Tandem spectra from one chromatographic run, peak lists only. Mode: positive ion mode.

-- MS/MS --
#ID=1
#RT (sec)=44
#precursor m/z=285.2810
ProductMz, I %
227.0996, 43
205.1329, 29
194.9463, 40
168.9301, 30
155.9350, 25
150.0735, 40
149.0803, 33
106.9268, 21
106.0294, 100

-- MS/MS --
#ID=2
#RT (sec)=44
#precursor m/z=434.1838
ProductMz, I %
378.2986, 18
295.8487, 26
276.8525, 20
207.9016, 16
173.0081, 19
163.1598, 20
149.0705, 100
134.1727, 16
106.0273, 20
55.9008, 10

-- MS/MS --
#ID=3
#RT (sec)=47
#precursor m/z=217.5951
ProductMz, I %
196.9184, 31
194.9515, 27
180.0576, 36
176.9384, 28
173.0838, 33
149.0745, 100
149.0412, 29
147.0844, 29
138.9989, 29
134.0481, 36
106.0304, 29
105.9780, 51
101.9318, 29
76.9684, 41

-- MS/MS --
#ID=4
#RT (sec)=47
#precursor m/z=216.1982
ProductMz, I %
171.0916, 36
158.9039, 29
150.0684, 55
149.0706, 71
138.9989, 30
134.8489, 33
132.9626, 30
116.9261, 34
106.1399, 11
106.0289, 100

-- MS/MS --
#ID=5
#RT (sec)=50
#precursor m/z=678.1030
ProductMz, I %
674.9958, 13
600.7130, 5
462.8152, 22
358.9487, 19
353.8536, 12
300.8744, 11
287.1156, 22
286.1156, 16
149.0706, 100
146.0170, 20
79.9317, 18
60.0740, 23

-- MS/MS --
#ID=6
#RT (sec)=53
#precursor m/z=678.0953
ProductMz, I %
662.4638, 14
633.0551, 13
533.2064, 14
486.0153, 18
429.2693, 15
390.9409, 27
352.8886, 19
287.1125, 15
286.1144, 32
150.0743, 52
149.0709, 100
130.1503, 17
106.0281, 19
101.0016, 15

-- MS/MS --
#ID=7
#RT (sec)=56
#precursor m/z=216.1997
ProductMz, I %
192.0751, 33
174.9718, 49
167.8995, 31
150.0783, 53
149.1411, 8
149.0717, 61
128.0517, 17
118.0350, 42
116.1098, 24
115.9747, 17
106.0724, 11
106.0284, 100
104.8685, 10

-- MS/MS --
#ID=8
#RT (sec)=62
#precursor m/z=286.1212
ProductMz, I %
256.8985, 37
240.9422, 41
165.0208, 40
150.0685, 33
149.0693, 100
138.0503, 35
126.9841, 20
107.0276, 33
106.0280, 77
75.0890, 35

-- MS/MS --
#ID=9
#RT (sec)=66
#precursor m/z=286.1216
ProductMz, I %
244.9471, 19
227.9008, 14
218.9995, 24
198.0736, 17
170.9198, 14
166.9773, 15
150.0708, 27
149.0699, 100
148.9926, 15
134.9806, 19
117.0401, 14
107.0303, 21
106.0620, 19
106.0287, 89

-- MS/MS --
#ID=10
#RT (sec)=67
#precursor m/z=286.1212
ProductMz, I %
246.8977, 17
230.9939, 14
224.0471, 14
213.0960, 14
198.8502, 13
171.1071, 13
150.0731, 13
149.0701, 100
147.0360, 13
141.0644, 14
139.0575, 15
117.0767, 12
106.0300, 80
105.8530, 16

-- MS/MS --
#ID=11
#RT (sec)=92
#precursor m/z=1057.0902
ProductMz, I %
947.9305, 22
945.0220, 22
944.9800, 69
944.2758, 28
943.9932, 100
873.8033, 23
835.5712, 30
772.9084, 20
752.8110, 21
699.1031, 27
691.7236, 30
663.2737, 21
468.7995, 23
136.0716, 32

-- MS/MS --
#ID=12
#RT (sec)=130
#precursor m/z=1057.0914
ProductMz, I %
946.4055, 40
945.1360, 35
944.9929, 36
943.9972, 100
943.9575, 62
927.5923, 23
912.6141, 26
888.1169, 44
840.6880, 33
653.0006, 39
614.8351, 31
588.8990, 31
581.7101, 28
136.0703, 71

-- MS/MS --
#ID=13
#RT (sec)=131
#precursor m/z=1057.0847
ProductMz, I %
965.6739, 12
945.9835, 21
945.0091, 19
944.9671, 17
943.9936, 100
880.0336, 17
791.1983, 14
745.6313, 12
743.8715, 18
688.0020, 16
592.7357, 22
490.3782, 25
140.0713, 21
136.0722, 72

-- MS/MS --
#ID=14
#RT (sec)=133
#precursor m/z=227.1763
ProductMz, I %
156.9780, 46
130.9507, 46
116.0089, 34
114.0934, 100
100.9556, 61

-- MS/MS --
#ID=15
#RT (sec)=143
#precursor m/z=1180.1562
ProductMz, I %
1162.0010, 14
969.5567, 23
962.9183, 19
946.0518, 19
944.9808, 20
943.9825, 23
925.7397, 25
898.6419, 19
668.2047, 17
615.0927, 11
567.8352, 14
260.1443, 28
259.2459, 10
259.1433, 100

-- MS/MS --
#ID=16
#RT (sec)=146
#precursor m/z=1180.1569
ProductMz, I %
1162.0115, 18
946.9861, 18
877.9256, 13
820.5649, 13
803.9337, 11
674.7943, 14
623.7746, 16
260.1593, 17
259.1419, 100
259.1075, 16
217.8553, 21
208.0621, 31
189.9870, 15
71.8850, 35

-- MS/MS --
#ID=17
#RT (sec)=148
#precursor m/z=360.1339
ProductMz, I %
259.0854, 55
249.1548, 30
231.1182, 36
230.1328, 34
182.1012, 30
169.0754, 45
160.9276, 33
150.0700, 36
149.0668, 100
148.0624, 70
135.0530, 40
121.0751, 33
108.0658, 36
106.0272, 29

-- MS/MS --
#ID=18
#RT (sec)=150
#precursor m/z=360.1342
ProductMz, I %
296.8938, 12
270.9236, 13
183.0620, 12
170.0800, 12
169.0775, 20
159.0723, 13
149.0710, 100
147.0584, 11
136.0606, 11
135.0553, 16
106.0642, 12
106.0274, 30
94.1259, 12
93.0575, 19

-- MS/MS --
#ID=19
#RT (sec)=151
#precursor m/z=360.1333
ProductMz, I %
297.8857, 8
157.0904, 6
150.0761, 15
149.1151, 7
149.0702, 100
149.0293, 6
148.0632, 10
135.0544, 11
121.0730, 19
106.0704, 6
106.0304, 16
94.0603, 7
93.0585, 10
54.9775, 7

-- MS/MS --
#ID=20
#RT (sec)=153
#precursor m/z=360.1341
ProductMz, I %
254.8960, 6
170.0728, 7
162.0760, 7
157.0745, 15
150.0736, 16
149.0702, 100
148.0634, 6
147.0526, 11
135.0494, 15
122.8534, 7
121.0783, 7
119.0600, 8
106.0300, 18
93.0593, 21

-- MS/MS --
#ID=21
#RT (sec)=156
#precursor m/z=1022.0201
ProductMz, I %
1001.9545, 26
945.9644, 27
943.9971, 100
928.6411, 35
876.0109, 27
810.3750, 26
782.5496, 14
686.7178, 26
669.6037, 25
664.7353, 29
623.8099, 22
453.6556, 33
419.8007, 32
362.9307, 26

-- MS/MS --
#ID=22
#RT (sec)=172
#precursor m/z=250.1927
ProductMz, I %
198.9232, 18
162.9387, 27
148.9297, 18
142.1209, 33
139.0015, 26
125.1205, 28
124.1229, 30
123.1169, 80
116.1083, 100
111.1015, 22
110.0989, 33
102.0917, 45
62.0618, 25
47.0239, 34

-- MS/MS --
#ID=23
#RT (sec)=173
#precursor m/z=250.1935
ProductMz, I %
234.9507, 41
214.9654, 30
194.9376, 30
171.0968, 34
142.1231, 22
134.0665, 41
128.1019, 47
123.1163, 100
117.0638, 28
116.1060, 76
102.0911, 70
79.0763, 33
47.9758, 22
47.0470, 27

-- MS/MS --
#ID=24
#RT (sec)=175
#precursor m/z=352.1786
ProductMz, I %
352.1747, 100
281.1973, 49
227.1365, 41
215.9002, 49
171.1046, 46
149.0121, 50
145.0853, 50
143.0881, 45
128.9947, 45
120.0876, 43
108.0809, 50
107.0708, 40
106.0640, 50
91.0569, 49

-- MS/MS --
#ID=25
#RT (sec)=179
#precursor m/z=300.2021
ProductMz, I %
245.1588, 38
227.1344, 54
202.1097, 62
169.0932, 38
159.0662, 64
152.9546, 38
145.0519, 98
143.0951, 100
140.1405, 42
126.0529, 40
123.1210, 35
119.0818, 33
116.1120, 38
102.0944, 35

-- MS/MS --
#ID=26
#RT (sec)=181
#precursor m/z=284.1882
ProductMz, I %
228.1227, 19
202.1075, 100
156.0966, 13
146.0527, 25
145.0495, 70
143.0930, 19
141.9787, 14
140.1443, 13
126.0574, 11
123.1147, 23
110.0760, 12
99.0436, 24
88.1043, 12
49.0112, 12

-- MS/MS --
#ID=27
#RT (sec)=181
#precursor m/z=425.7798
ProductMz, I %
325.2250, 22
324.2173, 26
297.6934, 22
285.1785, 33
284.6869, 44
267.1564, 22
223.1429, 22
202.1072, 100
197.1395, 24
186.9380, 24
184.1316, 48
145.0527, 24
143.0923, 25
123.1184, 26

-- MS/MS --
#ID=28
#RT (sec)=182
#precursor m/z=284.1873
ProductMz, I %
234.9510, 15
228.1190, 21
202.1069, 100
154.0914, 14
146.0517, 20
145.0705, 24
145.0488, 81
126.0537, 20
123.1197, 32
115.0699, 15
102.0902, 27
101.9982, 17
101.0239, 14
99.0463, 43

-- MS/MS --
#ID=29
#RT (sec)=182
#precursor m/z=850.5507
ProductMz, I %
850.5544, 100
813.7273, 44
808.0055, 40
772.8478, 36
769.4405, 58
768.4277, 43
675.9176, 45
617.7009, 38
285.1970, 41
285.1734, 46
203.1113, 42
202.1040, 53
154.9995, 45
123.1117, 40

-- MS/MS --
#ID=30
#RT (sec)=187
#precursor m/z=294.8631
ProductMz, I %
242.8986, 36
217.1245, 42
202.1073, 76
161.1270, 34
157.1126, 36
147.0820, 36
146.0549, 36
145.0479, 62
143.0976, 48
137.0465, 46
128.1059, 51
123.1159, 95
102.0916, 100
93.0553, 43

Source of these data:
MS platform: maXis
Run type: standard
Extract: methanol
Dose: 10 µM
Dataset: NIH Pharmacologically Active Library
Accession: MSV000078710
